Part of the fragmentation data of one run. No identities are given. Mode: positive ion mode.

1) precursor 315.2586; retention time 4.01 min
212.202(100)
149.060(38)
155.106(37)
207.886(36)
306.155(31)
156.080(30)
267.873(30)
251.081(28)
306.103(28)
213.194(27)
304.075(27)
98.108(26)
247.043(24)
305.883(24)
270.163(23)
315.260(19)
281.166(18)
309.072(17)
215.135(16)
304.238(15)
257.110(9)
313.671(9)

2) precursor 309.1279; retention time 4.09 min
309.132(100)
277.061(32)
171.099(31)
267.916(31)
269.228(31)
235.124(28)
264.119(28)
193.052(26)
167.137(24)
175.097(22)
194.907(22)
307.191(22)
255.064(21)
301.058(21)
292.890(20)
307.132(20)
284.059(19)
227.059(18)
175.132(17)
240.928(16)
249.142(16)
304.186(16)

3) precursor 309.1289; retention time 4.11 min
220.872(100)
145.049(85)
254.879(83)
282.986(83)
275.118(78)
238.101(75)
241.033(68)
261.056(68)
203.113(60)
226.166(60)
185.116(58)
201.044(55)
244.053(53)
223.139(48)
220.000(42)

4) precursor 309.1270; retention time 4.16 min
257.000(100)
99.043(76)
101.021(76)
137.057(73)
237.090(73)
241.127(68)
199.135(66)
207.053(66)
273.181(66)
293.209(66)
267.054(63)
239.938(56)
175.139(54)
269.050(54)
139.076(41)
224.932(41)
275.196(41)
291.214(37)
272.984(15)

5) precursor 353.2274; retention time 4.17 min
353.227(100)
342.964(31)
98.978(27)
179.104(26)
293.162(26)
283.937(23)
351.212(23)
311.175(22)
123.074(21)
337.183(21)
351.137(21)
280.978(20)
351.182(20)
91.054(19)
335.237(19)
241.171(18)
263.034(18)
220.105(17)
123.113(16)
335.084(15)
335.186(13)
313.078(12)

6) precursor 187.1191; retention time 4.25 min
187.121(100)
169.008(15)
98.023(5)

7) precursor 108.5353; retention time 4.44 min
89.966(100)
90.974(44)

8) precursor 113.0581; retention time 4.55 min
113.060(100)
113.095(26)

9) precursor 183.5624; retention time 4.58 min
181.061(100)
172.056(63)
143.000(41)
179.020(39)
124.990(35)
181.035(34)
163.060(22)
159.973(21)
173.060(21)
113.959(18)
159.954(16)
163.026(15)
116.056(15)
145.017(13)
177.997(11)
120.977(11)
161.009(11)
117.978(7)

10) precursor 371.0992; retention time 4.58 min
371.103(100)
257.071(23)
343.095(18)
275.083(17)
142.998(12)
249.066(12)
132.063(11)
325.090(11)
369.130(11)
231.059(10)
231.037(9)
242.044(9)
325.145(8)
232.064(8)
246.986(8)
257.049(8)
163.029(7)
181.036(7)
187.031(7)
330.894(7)
345.095(7)
213.049(7)

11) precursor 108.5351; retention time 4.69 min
98.510(100)
90.947(21)
88.504(18)

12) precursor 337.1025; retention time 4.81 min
337.103(100)
319.939(13)
143.110(12)
156.068(11)
218.116(11)
245.063(11)
260.133(10)
277.067(10)
148.875(9)
178.117(9)
293.098(9)
321.165(9)
113.055(9)
286.100(8)
269.139(8)
319.159(7)
162.883(7)
163.827(7)
271.087(7)
335.220(7)
236.142(6)
314.039(2)

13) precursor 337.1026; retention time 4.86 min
337.100(100)
335.219(22)
211.016(20)
167.059(19)
317.113(19)
227.053(18)
205.090(14)
297.997(14)
220.009(14)
320.873(13)
326.969(13)
181.066(13)
328.332(8)
335.184(7)
283.096(5)
328.148(5)

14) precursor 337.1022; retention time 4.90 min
337.104(100)
231.888(15)
190.162(14)
185.083(13)
318.877(13)
176.068(12)
281.105(12)
209.004(12)
209.056(12)
222.075(12)
319.194(12)
330.840(12)
277.136(12)
321.989(12)
263.073(10)
195.040(8)
319.055(8)
335.216(8)
223.130(8)
301.071(7)
314.935(7)
323.116(7)

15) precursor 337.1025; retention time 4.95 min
337.102(100)
232.119(19)
327.249(18)
176.023(17)
285.907(14)
319.197(14)
174.126(14)
226.087(14)
215.059(13)
285.136(13)
308.014(13)
316.120(13)
223.135(12)
247.130(12)
274.893(11)
335.186(9)
133.102(8)
294.910(8)
301.185(8)
301.219(7)

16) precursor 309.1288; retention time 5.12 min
309.132(100)
263.082(12)
98.106(9)
154.044(8)
239.079(7)
288.117(7)
195.079(6)
211.137(6)
176.118(6)
215.881(6)
258.113(6)
272.889(6)
307.188(6)
275.088(5)
245.067(5)
265.148(5)
166.095(5)
155.084(4)
230.898(4)
291.191(4)
211.071(4)
223.085(4)

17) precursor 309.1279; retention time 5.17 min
309.132(100)
263.080(12)
191.147(9)
224.897(8)
205.107(7)
263.875(7)
307.152(7)
248.140(7)
151.808(6)
271.119(6)
267.058(6)
279.962(6)
225.178(5)
257.158(5)
273.037(5)
249.146(5)
293.169(4)
207.057(4)
257.039(4)
292.927(4)
209.045(3)
268.267(2)

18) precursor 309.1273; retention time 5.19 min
180.044(100)
307.208(82)
263.090(76)
271.159(68)
245.189(66)
137.062(63)
224.889(55)
165.093(47)
292.883(47)

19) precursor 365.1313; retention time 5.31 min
329.880(100)
281.045(95)
126.966(85)
133.095(85)
237.117(85)
316.045(85)
357.679(85)
166.889(82)
267.136(82)
292.123(82)
325.141(82)
327.883(82)
348.184(82)
107.088(79)
358.878(77)
260.965(74)
354.162(74)
356.159(74)
211.094(72)
188.119(69)
265.086(69)
303.123(69)

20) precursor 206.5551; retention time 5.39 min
105.033(100)
197.013(32)
179.002(32)
160.988(27)
195.054(16)
119.005(12)
204.053(12)
106.038(10)
177.084(10)
186.046(9)
200.975(9)
184.001(8)
188.975(8)
149.062(6)

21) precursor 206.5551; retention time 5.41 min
105.034(100)
179.002(28)
195.049(17)
197.012(15)
160.990(13)
105.006(11)
106.024(10)
161.998(10)
147.980(9)
106.050(8)
161.010(8)
198.014(7)
178.979(5)
180.017(5)

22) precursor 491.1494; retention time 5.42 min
334.098(100)
105.033(25)
475.108(21)
149.059(20)
371.077(12)
389.087(10)
335.098(10)
160.989(9)
476.115(7)
150.062(6)
291.144(6)
345.061(6)
422.201(5)
177.127(5)
273.079(5)
285.065(5)
390.090(5)
167.101(5)
484.062(5)
161.999(5)
236.913(4)
335.152(4)

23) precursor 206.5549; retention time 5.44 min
105.036(100)
197.012(47)
160.990(40)
195.049(24)
106.036(23)
82.875(22)
178.997(21)
204.048(20)
105.058(19)
186.041(17)
183.017(15)
180.001(14)

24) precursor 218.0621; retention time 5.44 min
105.033(100)
215.024(51)
179.000(30)
197.014(27)
204.051(19)
169.022(19)
152.093(16)
161.129(16)
202.189(16)
160.987(13)
105.113(11)
182.958(10)
215.928(7)

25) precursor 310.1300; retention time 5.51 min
294.220(100)
189.089(94)
274.890(94)
189.128(89)
294.897(89)
119.086(83)
227.047(81)
173.029(75)
258.164(75)
293.067(75)
202.965(53)
293.210(50)
263.190(47)
285.907(33)
300.864(25)

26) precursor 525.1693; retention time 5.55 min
525.176(100)
373.823(17)
293.213(15)
442.476(14)
247.095(13)
280.234(13)
106.046(12)
176.115(12)
445.325(11)
172.111(10)
383.179(9)
505.351(9)
507.355(9)
243.111(9)
360.263(9)
427.207(9)
485.306(9)
151.074(9)
386.214(9)
427.310(9)
509.245(9)
400.225(8)

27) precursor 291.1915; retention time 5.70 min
261.049(100)
175.131(85)
95.080(82)
258.212(79)
269.220(79)
255.216(76)
262.912(74)
231.206(68)
151.114(65)
260.914(65)
141.104(62)
245.970(62)
273.106(53)
233.158(38)

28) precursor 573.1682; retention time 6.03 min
573.175(100)
552.071(22)
541.311(17)
398.232(15)
427.236(15)
382.074(15)
309.208(14)
385.233(14)
462.166(14)
99.045(13)
234.086(13)
187.148(12)
225.118(12)
437.348(12)
301.071(11)
333.170(11)
431.176(11)
123.078(11)
202.126(11)
359.150(11)
483.120(11)
552.371(11)

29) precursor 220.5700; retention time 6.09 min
105.033(100)
215.020(46)
170.095(37)
209.074(37)
218.075(36)
82.074(25)
149.009(25)
197.013(25)
200.976(21)
166.944(19)
189.998(17)
149.133(15)
214.986(15)
188.158(13)
209.787(11)
129.982(5)

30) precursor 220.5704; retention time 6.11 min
105.032(100)
181.009(33)
215.020(29)
219.055(28)
166.000(26)
160.988(25)
218.074(25)
163.075(24)
197.013(24)
166.090(22)
147.970(21)
160.116(19)
199.015(19)
179.002(15)
176.930(5)

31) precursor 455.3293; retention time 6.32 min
455.335(100)
432.303(29)
213.107(23)
223.112(23)
255.105(23)
337.072(22)
397.169(22)
243.211(21)
325.786(20)
453.729(20)
275.151(19)
285.141(18)
419.828(18)
433.173(17)
121.103(16)
451.966(16)
188.150(16)
379.103(16)
440.156(16)
437.078(15)
361.374(14)
404.185(12)

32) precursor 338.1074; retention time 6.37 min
219.050(100)
147.078(86)
223.115(86)
250.180(86)
330.377(86)
338.105(86)
224.916(80)
289.075(63)
277.220(57)
299.894(57)
234.190(51)
286.100(49)
269.080(46)
336.066(46)
308.911(43)
118.052(40)
277.183(40)
319.191(40)
153.089(37)

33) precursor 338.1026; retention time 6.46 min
306.904(100)
283.116(94)
291.249(82)
338.108(64)
295.092(52)
336.234(52)
123.107(39)

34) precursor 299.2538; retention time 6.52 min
283.160(100)
217.029(93)
189.178(82)
297.241(66)
199.105(59)
179.141(57)
227.083(57)
81.069(52)
179.179(52)
201.080(52)
231.055(52)
282.212(52)
264.235(45)
173.134(43)
230.871(43)
263.235(43)
255.207(41)
265.148(27)

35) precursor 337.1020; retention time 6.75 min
337.104(100)
176.063(33)
278.042(30)
153.163(26)
335.144(20)
335.213(20)
208.214(19)
284.206(19)
332.240(19)
319.216(17)
279.872(15)
250.943(14)

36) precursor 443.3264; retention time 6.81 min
339.327(100)
149.070(97)
413.000(86)
419.184(81)
177.156(76)
380.868(73)
395.155(70)
426.838(68)
140.070(65)
329.281(65)
386.184(65)
377.909(62)
384.210(62)
115.966(59)
141.073(59)
365.884(59)
408.773(59)
426.328(59)
429.326(57)
441.297(57)
335.876(54)
300.253(51)

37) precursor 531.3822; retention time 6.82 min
531.380(100)
359.872(31)
409.805(27)
516.494(19)
528.383(18)
514.261(17)
313.262(17)
369.792(17)
392.254(16)
492.944(14)
183.025(14)
189.161(14)
458.693(14)
466.841(14)
255.032(13)
385.179(13)
461.200(12)
513.809(12)
525.837(11)
183.138(10)
464.769(9)
479.119(9)

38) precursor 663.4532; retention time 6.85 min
583.084(100)
438.782(85)
271.972(83)
400.868(80)
548.591(70)
414.912(68)
337.177(65)
602.390(65)
635.011(65)
652.529(63)
337.097(60)
97.099(58)
390.879(55)
439.312(52)
657.039(50)
449.315(47)
364.845(45)
443.307(42)
549.035(42)
611.082(42)
645.274(42)
659.517(42)

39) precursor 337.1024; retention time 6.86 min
337.102(100)
176.060(18)
235.041(16)
239.242(16)
137.132(15)
140.990(15)
213.040(15)
288.882(15)
315.140(15)
306.019(14)
311.151(14)
295.143(13)
111.116(12)
116.974(12)
295.119(12)
157.014(11)
167.103(11)
243.062(11)
153.022(10)
217.015(10)
294.894(10)
297.176(9)

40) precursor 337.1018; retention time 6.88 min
337.105(100)
235.050(20)
313.153(20)
297.176(20)
316.141(20)
295.092(16)
335.103(16)
278.212(15)
290.112(12)
174.978(12)

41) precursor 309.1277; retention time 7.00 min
309.130(100)
229.221(20)
286.844(15)
231.864(14)
233.170(14)
274.929(14)
303.186(14)
278.863(10)
229.116(10)
291.215(9)

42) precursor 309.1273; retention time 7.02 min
309.129(100)
291.201(19)
294.158(16)
293.159(15)
285.863(12)
250.088(12)

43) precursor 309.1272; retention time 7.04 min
309.128(100)
290.895(23)
155.108(17)
307.267(15)
220.883(15)
260.871(14)
291.922(14)
287.860(14)
262.037(13)
304.671(13)
303.175(12)
292.838(12)
274.968(10)
265.002(10)
289.911(6)
307.183(6)

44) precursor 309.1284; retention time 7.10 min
309.131(100)
193.141(15)
276.862(9)
213.890(3)

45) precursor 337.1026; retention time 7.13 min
337.105(100)
101.065(21)
237.131(20)
292.903(17)
308.830(14)
300.847(13)
329.201(7)

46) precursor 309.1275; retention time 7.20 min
309.127(100)
187.993(28)
272.833(28)
247.099(27)
293.817(25)
189.002(19)
237.103(18)
276.866(18)
101.061(18)
307.145(17)
293.199(15)
269.142(11)
291.980(11)

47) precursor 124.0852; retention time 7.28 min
124.083(100)
123.091(27)
124.039(18)

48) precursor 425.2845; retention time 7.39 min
425.284(100)
423.236(12)
184.883(11)
213.040(9)
273.765(7)
347.285(4)
243.033(4)
290.122(4)
242.258(2)

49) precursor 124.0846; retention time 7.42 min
124.086(100)
114.973(5)

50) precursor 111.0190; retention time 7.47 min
100.013(100)
101.009(100)
88.003(84)
107.004(78)
102.093(53)
76.924(19)

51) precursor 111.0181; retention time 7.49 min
101.011(100)
99.995(73)
109.016(73)
97.009(71)
102.962(46)

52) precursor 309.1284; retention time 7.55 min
309.131(100)
276.877(23)
162.905(20)
175.128(16)
262.862(14)
291.133(14)
193.962(13)
290.892(13)
307.265(13)
258.862(12)
223.091(10)
266.749(9)
267.839(7)

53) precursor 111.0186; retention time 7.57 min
92.948(100)
100.013(82)
97.034(76)

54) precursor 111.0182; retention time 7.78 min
98.005(100)
100.011(85)
97.010(78)
101.011(78)
98.966(71)
97.950(66)
107.010(34)

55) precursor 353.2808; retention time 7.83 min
313.288(100)
350.295(63)
103.057(56)
331.303(54)
331.250(47)
313.079(44)
331.323(40)
351.126(40)
141.109(35)
97.095(33)
332.294(32)
301.797(30)
333.301(30)
350.809(25)
79.018(21)
302.822(19)

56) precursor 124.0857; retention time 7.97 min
124.087(100)
109.087(2)

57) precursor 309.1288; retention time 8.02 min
309.129(100)
227.152(32)
83.089(29)
260.010(18)
220.144(18)
219.860(16)
233.076(15)
248.877(15)

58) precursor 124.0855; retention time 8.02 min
124.087(100)
124.121(30)
123.950(26)
123.895(19)

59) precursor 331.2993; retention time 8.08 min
219.869(100)
162.905(94)
252.839(91)
123.061(86)
313.295(71)
149.057(66)
95.012(23)
79.989(17)
126.870(17)

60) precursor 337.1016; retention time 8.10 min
337.103(100)
335.264(24)
91.942(20)
218.864(16)
335.206(12)

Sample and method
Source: Homo sapiens
Acquired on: maXis
Study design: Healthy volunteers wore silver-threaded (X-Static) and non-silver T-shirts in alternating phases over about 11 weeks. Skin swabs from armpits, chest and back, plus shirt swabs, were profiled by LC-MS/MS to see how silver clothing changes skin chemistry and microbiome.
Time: Week 5
Method: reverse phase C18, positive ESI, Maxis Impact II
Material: skin swab, upper back
Clinical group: healthy
Project: Lululemon clothes study
MassIVE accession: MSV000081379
